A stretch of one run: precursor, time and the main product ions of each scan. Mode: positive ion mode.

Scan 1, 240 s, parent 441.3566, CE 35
79.0255,76
89.0599,142
138.8610,79
174.1535,75
197.9394,70
274.1115,88
396.3674,90
441.3560,1000

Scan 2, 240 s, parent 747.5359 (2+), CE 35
133.0859,1000
134.0892,67
161.1174,48
169.8903,44
173.4567,495
173.4663,119
175.0964,90
177.1122,541
199.1258,130
207.6390,63
221.1384,293
225.9592,46
231.2016,43
243.1516,51
265.1644,67
309.1900,73
325.3323,50
325.7665,54
341.3423,195
353.2193,63
361.7704,62
385.3685,99
397.2439,58
687.4828,86
739.5187,98
747.5415,282
872.5409,103
916.5709,82
1004.6247,58
1048.6504,58
1124.8123,72
1168.0002,58
1168.8547,71
1256.9011,83
1263.6104,54
1300.9313,91

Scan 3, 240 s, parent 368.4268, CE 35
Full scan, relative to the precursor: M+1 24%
71.0855,8
164.9204,5
368.4262,1000

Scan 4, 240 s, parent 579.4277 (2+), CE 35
111.1167,63
117.0909,103
131.0701,57
133.0859,1000
173.4620,493
175.0970,58
177.1043,70
177.1122,546
199.1255,213
221.1383,243
237.5473,46
239.1495,63
243.1508,53
283.1759,90
309.1915,65
313.3103,117
341.7782,85
351.0780,45
353.2185,46
357.3370,60
368.1404,52
406.2484,53
450.2772,67
571.4148,55
635.3859,53
679.4118,130
697.4404,51
740.4664,50
767.4570,58
784.4897,87
828.5128,66
876.6646,68
920.6862,73
964.7177,58
999.0747,57
1008.7425,83

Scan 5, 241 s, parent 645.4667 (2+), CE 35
115.2893,124
117.0909,263
127.5648,119
130.7119,192
133.0861,758
134.0896,164
135.1178,128
142.7504,127
153.4043,146
155.1668,142
157.8673,157
173.4550,1000
173.4644,996
177.1127,278
192.5670,213
194.7196,170
199.1252,268
200.7278,186
290.2128,254
339.7018,184
389.1534,179
593.3804,234
820.6193,188
957.9019,216

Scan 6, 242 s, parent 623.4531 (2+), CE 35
117.0910,175
117.9515,65
123.9583,84
127.5348,65
131.2539,75
133.0860,1000
134.0894,122
136.0624,81
139.9672,81
156.5609,82
157.9560,101
173.4549,769
173.4647,707
175.0963,112
176.0079,87
177.1124,482
178.6967,86
180.9902,109
185.1908,81
199.1252,146
201.8335,88
221.1384,260
221.6404,125
243.6535,89
251.6055,97
254.7936,88
304.8140,101
353.2996,122
357.3365,158
373.2115,111
450.7385,119
917.5762,135
1014.4534,127
1038.8783,110
1053.7610,147
1061.6694,128

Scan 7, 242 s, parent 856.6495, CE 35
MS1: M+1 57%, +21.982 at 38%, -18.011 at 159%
95.0855,833
109.1013,994
118.9947,308
123.9911,351
125.0958,597
135.1166,446
137.0091,431
173.1174,557
189.9481,469
197.8463,450
227.1278,1000
277.2172,590
313.2738,709
467.3732,925
483.3722,619
493.3896,927
663.4823,790
838.6119,553
839.1819,710

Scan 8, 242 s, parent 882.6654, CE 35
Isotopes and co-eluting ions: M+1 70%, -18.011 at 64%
95.0857,624
109.1013,947
119.8981,450
133.0864,623
135.1165,822
136.9690,590
287.0721,712
313.2768,745
336.8899,728
368.3177,782
483.8335,758
493.3897,1000
499.3981,778
599.6715,770
660.0385,824
707.9059,845
845.7755,725

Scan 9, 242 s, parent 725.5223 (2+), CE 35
124.0808,102
131.0703,104
133.0859,1000
134.0891,56
143.5366,71
155.0989,82
173.4615,1000
175.0970,106
177.0037,85
177.1121,476
221.1384,170
251.6656,81
255.8715,76
265.1646,103
342.3455,80
353.2187,114
397.2421,115
491.3765,79
593.0168,92
725.5179,102
872.5455,134
916.5658,101
1149.1088,93
1168.8394,135
1213.8881,99
1256.8973,172

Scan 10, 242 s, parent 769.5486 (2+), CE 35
131.0704,57
133.0859,1000
134.0894,74
158.9467,56
173.4527,115
173.4622,565
175.0970,73
177.1123,467
180.0005,49
199.1256,134
199.6273,52
217.5148,46
221.1386,264
251.6648,86
265.1645,95
283.1754,70
309.1916,67
341.3430,108
353.2174,78
355.7929,75
369.2114,57
385.3688,152
623.5217,49
761.0317,100
761.5345,102
769.5414,148
802.6970,66
828.5176,98
960.6032,87
1092.6681,85
1124.8392,72
1137.7080,61
1181.7091,65
1257.9052,99
1344.9572,80
1345.9573,94

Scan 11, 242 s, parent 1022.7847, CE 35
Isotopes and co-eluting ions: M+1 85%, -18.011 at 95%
105.0701,443
107.0681,418
109.1013,576
118.1180,437
121.1009,471
133.0856,553
133.9654,559
134.8481,545
135.1676,484
140.1360,515
143.0889,555
145.9800,621
187.8016,731
194.0247,591
197.1817,545
228.8202,673
230.2362,587
265.2964,673
277.2175,1000
328.9183,727
629.4769,877
789.3612,769
953.1276,736

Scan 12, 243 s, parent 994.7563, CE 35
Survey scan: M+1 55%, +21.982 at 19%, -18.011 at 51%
105.0700,200
107.0856,337
109.1012,526
118.8689,266
119.0855,253
121.1010,312
122.9930,219
123.1166,220
129.8712,220
132.9513,192
133.0861,408
133.1013,251
135.1170,325
137.0959,277
147.1172,467
159.1722,210
241.2125,220
266.8322,254
275.2010,388
277.1958,323
277.2150,335
279.2332,275
291.1967,417
293.2116,476
387.3294,283
421.2567,273
429.0194,277
444.0978,288
477.8971,298
580.2131,285
613.4822,393
615.4976,508
629.4781,462
631.4926,348
673.4509,324
994.7444,1000

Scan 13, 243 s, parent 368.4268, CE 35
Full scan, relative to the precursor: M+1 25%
71.0855,6
164.9206,7
368.4262,1000

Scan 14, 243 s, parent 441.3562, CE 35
89.0596,134
118.8609,85
133.0859,144
162.0559,93
176.0951,81
179.1526,91
195.7740,88
355.7044,83
358.9668,95
381.8922,94
396.3674,111
441.3564,1000

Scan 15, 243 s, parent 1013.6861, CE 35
104.1352,22
109.1010,47
118.8679,26
119.1544,24
213.0385,37
332.1576,42
381.1788,44
383.8784,41
405.7403,44
447.7894,42
537.7074,39
742.5794,42
1013.6924,1000

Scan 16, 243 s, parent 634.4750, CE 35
81.0699,317
98.8884,337
105.0829,325
147.1183,369
154.9604,347
327.1707,380
339.2904,547
392.7032,379
488.8777,320
634.4677,1000

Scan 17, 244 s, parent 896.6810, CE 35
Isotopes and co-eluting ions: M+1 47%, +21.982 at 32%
93.0699,721
95.0855,686
104.0868,440
108.0243,418
109.1012,736
119.0401,484
121.1008,524
133.0862,675
137.1731,559
151.1117,655
152.0417,603
213.0523,618
227.1279,1000
229.7931,636
246.1189,702
293.2116,923
334.7958,628
341.8428,617
351.2972,740
409.5038,814
433.8755,951
478.7655,728
506.4905,857
589.4813,882
762.2219,712

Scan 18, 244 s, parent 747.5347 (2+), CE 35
133.0860,708
136.4258,66
173.4604,1000
177.1124,427
196.5337,83
199.1250,90
219.3606,91
221.1388,129
227.1566,78
232.5265,78
278.4325,98
312.4474,85
332.4434,88
341.3425,216
353.2182,135
397.2441,120
409.3641,94
645.3954,100
730.5433,118
966.7845,90
1212.8805,108

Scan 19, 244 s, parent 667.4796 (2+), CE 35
133.0860,592
173.4598,1000
177.1125,272
181.6447,76
202.3883,71
212.0067,87
221.1384,115
223.1042,81
243.1532,83
295.9405,83
300.6653,76
337.0581,84
338.1441,72
346.1521,80
367.0619,75
387.3002,112
425.2517,83
452.6249,89
499.2409,98
545.8110,81
704.8002,104
751.7755,93
831.9354,98

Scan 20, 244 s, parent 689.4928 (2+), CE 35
128.6264,57
131.0702,86
132.2904,62
133.0860,1000
134.0891,114
137.6904,71
143.4554,72
145.9890,67
155.0993,69
173.4540,292
173.4635,550
177.1122,492
199.1252,112
213.2188,80
221.1382,186
221.6405,82
246.3753,73
265.1651,93
283.1755,113
397.2446,123
885.0571,93
921.7072,98

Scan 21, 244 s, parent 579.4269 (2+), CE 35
107.6352,95
109.8063,101
112.4009,105
119.0507,107
119.0975,111
129.8201,145
131.0708,178
133.0859,1000
138.3457,114
147.3351,139
147.3441,205
147.3539,625
147.3648,326
147.3733,246
147.4108,123
150.8121,125
170.8553,127
173.4548,438
173.4639,599
177.1123,748
188.8615,162
199.1263,200
221.1390,240
265.5172,148
281.8138,146
412.8303,158
460.7605,163
591.3622,202
625.1215,174
824.7225,172

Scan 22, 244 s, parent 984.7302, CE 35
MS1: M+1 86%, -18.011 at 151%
109.1015,351
125.9346,322
172.1538,364
187.2177,401
293.2109,447
462.3212,461
673.4974,499
687.4840,1000
689.4973,743
791.5513,531

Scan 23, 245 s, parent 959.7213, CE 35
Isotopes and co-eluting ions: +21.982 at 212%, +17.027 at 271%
99.1177,30
108.8931,28
109.1011,41
123.9734,36
145.0138,35
156.1215,35
291.3410,51
315.9833,55
442.6787,55
444.7663,50
458.0378,46
508.7101,49
645.4708,59
901.6540,50
959.7114,1000

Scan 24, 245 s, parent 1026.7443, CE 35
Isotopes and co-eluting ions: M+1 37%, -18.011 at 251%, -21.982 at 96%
102.8809,519
113.8821,510
131.1135,765
179.8034,664
193.8386,825
230.9132,708
273.1326,780
345.7751,761
386.1384,844
409.3220,808
494.3920,1000
545.0372,805
727.2980,766
777.5531,837

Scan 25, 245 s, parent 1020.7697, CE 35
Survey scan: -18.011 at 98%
112.8430,430
143.1804,531
159.1162,528
179.1424,608
243.8558,566
275.2014,842
277.2154,580
328.1981,614
336.3509,696
388.0340,583
723.6596,742
749.4134,1000

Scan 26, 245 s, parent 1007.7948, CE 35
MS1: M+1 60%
136.1208,555
141.1120,556
145.1017,539
162.8103,704
193.9039,692
249.9409,757
355.7360,790
632.4980,955
675.1664,824
778.7748,763
968.2666,789
988.8356,1000

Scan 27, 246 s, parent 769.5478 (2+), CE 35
131.0703,57
133.0859,1000
134.0893,74
135.4336,39
136.8854,36
140.4474,52
153.2281,40
155.0989,77
173.4613,662
176.0986,52
177.1122,458
199.1255,103
203.2709,46
221.1383,281
243.1515,94
265.1653,71
267.0768,56
309.1917,140
329.1394,61
341.3415,162
353.2187,59
355.7936,91
385.3679,179
389.3380,60
761.0317,135
761.5356,113
769.5438,261
1004.6241,76
1005.6257,72
1093.6757,71
1169.8569,69
1213.8793,93
1300.9219,91
1301.9319,72
1494.0164,79

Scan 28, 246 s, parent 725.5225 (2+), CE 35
131.0704,90
133.0859,1000
134.0889,62
147.3454,68
147.3558,145
147.3663,100
173.4572,314
175.0969,67
177.1123,478
199.1253,158
219.1236,73
221.1385,227
239.1488,62
265.1648,128
309.1913,81
313.3518,61
341.3426,133
353.2178,79
385.3690,107
590.8679,72
717.0045,67
717.5084,123
784.4941,72
865.2820,56
872.5460,76
899.5474,77
904.6959,67
916.5692,84
961.6049,60
1027.5808,56
1154.4967,55
1168.8523,115
1169.8524,97
1213.8805,73
1257.9111,64
1356.6174,55

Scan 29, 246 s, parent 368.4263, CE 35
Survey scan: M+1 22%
65.9543,9
94.1071,10
164.9205,26
188.9261,8
268.9791,10
317.2275,9
368.4262,1000

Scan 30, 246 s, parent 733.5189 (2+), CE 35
131.0704,67
133.0859,1000
134.0894,140
135.3033,50
140.1630,55
140.6476,56
147.7835,53
155.0992,54
157.7840,51
167.8936,66
173.4586,899
177.1122,377
178.1153,92
184.0728,63
185.5908,64
199.1258,98
221.1386,175
221.6407,63
265.1655,113
313.3104,142
357.3362,85
725.5085,174
988.6082,92
1004.6285,90
1053.7642,89
1356.8191,78

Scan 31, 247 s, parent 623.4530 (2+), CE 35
116.2072,78
133.0859,444
144.4947,95
147.8425,96
152.7733,135
173.4541,539
173.4632,1000
177.1127,157
223.6070,135
240.5033,136
259.5953,164
261.3466,134
318.6544,141
338.9676,130
398.1678,166
423.4485,171
432.8507,155
698.6980,153
992.7128,159
1181.3643,161

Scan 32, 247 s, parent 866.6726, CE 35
93.0697,348
95.0854,539
97.1009,307
98.8900,335
107.9124,369
111.1063,327
112.9853,333
116.9485,491
118.9297,386
133.0860,1000
147.1167,479
153.0222,526
177.1125,505
236.9379,519
277.2161,655
293.2110,931
339.2899,537
491.3722,601
493.3905,779
553.9198,628
615.4971,716
631.4932,825

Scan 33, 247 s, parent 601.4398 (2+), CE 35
110.2706,64
112.6666,69
115.7764,66
127.8895,68
133.0860,314
135.7431,68
141.9425,76
155.3901,87
168.9766,91
172.2500,83
173.4570,1000
173.4664,292
177.1123,178
182.3542,80
187.0316,89
197.8438,88
358.3401,109
436.5309,120
579.4133,110
639.7531,103
986.1094,106
1055.8799,119

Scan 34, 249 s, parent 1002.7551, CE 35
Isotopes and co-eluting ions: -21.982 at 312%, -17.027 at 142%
109.1010,624
125.0961,544
150.0545,778
195.8580,729
277.2183,962
293.2100,875
329.0873,776
343.4139,763
372.2664,786
420.4728,763
455.5343,789
613.4826,894
690.9990,1000

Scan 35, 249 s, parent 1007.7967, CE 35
101.9228,418
157.1261,620
168.1726,595
175.9375,584
177.7891,673
197.1652,635
277.2172,762
312.2149,795
351.2530,730
377.0119,710
417.8088,730
614.4901,1000
630.4804,904
737.9637,676
869.1472,782
941.0488,875

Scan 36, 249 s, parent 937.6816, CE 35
95.9997,410
100.9419,418
133.0861,879
134.9083,526
207.8429,657
231.8940,667
277.2173,895
411.3972,764
521.4792,772
791.3554,1000

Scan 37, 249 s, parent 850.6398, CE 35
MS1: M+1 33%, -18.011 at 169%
91.0540,278
93.0699,589
95.0855,715
97.1012,341
109.1013,822
109.9438,319
121.1011,646
125.0960,447
133.0858,461
133.1011,371
135.1171,731
137.0963,370
142.0072,348
163.1118,373
244.1589,401
277.2179,435
293.2108,1000
500.9937,468
507.3681,469
556.1207,493
707.3648,499
834.6500,949

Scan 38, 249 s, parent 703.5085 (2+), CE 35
124.0803,60
131.0702,78
132.9933,51
133.0859,1000
134.0894,94
144.7609,49
145.6919,54
149.1499,57
151.8844,59
162.8663,70
173.4607,957
177.1124,378
179.5267,62
192.0824,68
203.1296,67
204.1446,69
206.7005,61
221.1385,259
241.8789,66
245.1345,67
284.4921,72
341.3427,91
353.2186,103
385.3680,86
500.8362,84
504.3108,114
665.4296,96
861.3953,99

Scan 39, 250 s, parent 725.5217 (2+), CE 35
130.0551,69
133.0860,1000
134.0890,73
139.4471,91
140.0319,79
142.4629,76
149.4005,74
173.4546,600
173.4642,650
177.1124,617
177.1203,136
199.1250,101
221.1388,381
341.3426,199
353.2173,173
385.3710,131
397.2440,123
516.5223,118
588.9525,102
717.5074,159
725.5245,192
892.2371,99
1124.8057,124
1125.8301,119

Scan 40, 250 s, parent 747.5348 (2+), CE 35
133.0859,1000
144.9508,64
147.3267,84
147.3365,105
147.3441,133
147.3549,275
147.3648,137
147.3752,88
161.1177,85
173.4595,673
177.1047,77
177.1123,406
187.0888,93
199.1248,135
199.7297,94
221.1388,209
234.4912,95
297.3163,120
300.2846,107
327.3931,80
341.3427,152
375.0189,82
376.5945,91
565.2356,103
730.5464,102
739.5204,207
1019.1171,96
1048.6449,107
1459.1814,109

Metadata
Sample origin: Homo sapiens
Acquired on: Obitrap ID-X Tribrid
Sample: method: reversed-phase C18, positive ESI, lipidomics; time: 2-10 days (fresh, pre-placement); material: tibial bone; decomposition stage: Fresh; clinical group: deceased body donor
Project: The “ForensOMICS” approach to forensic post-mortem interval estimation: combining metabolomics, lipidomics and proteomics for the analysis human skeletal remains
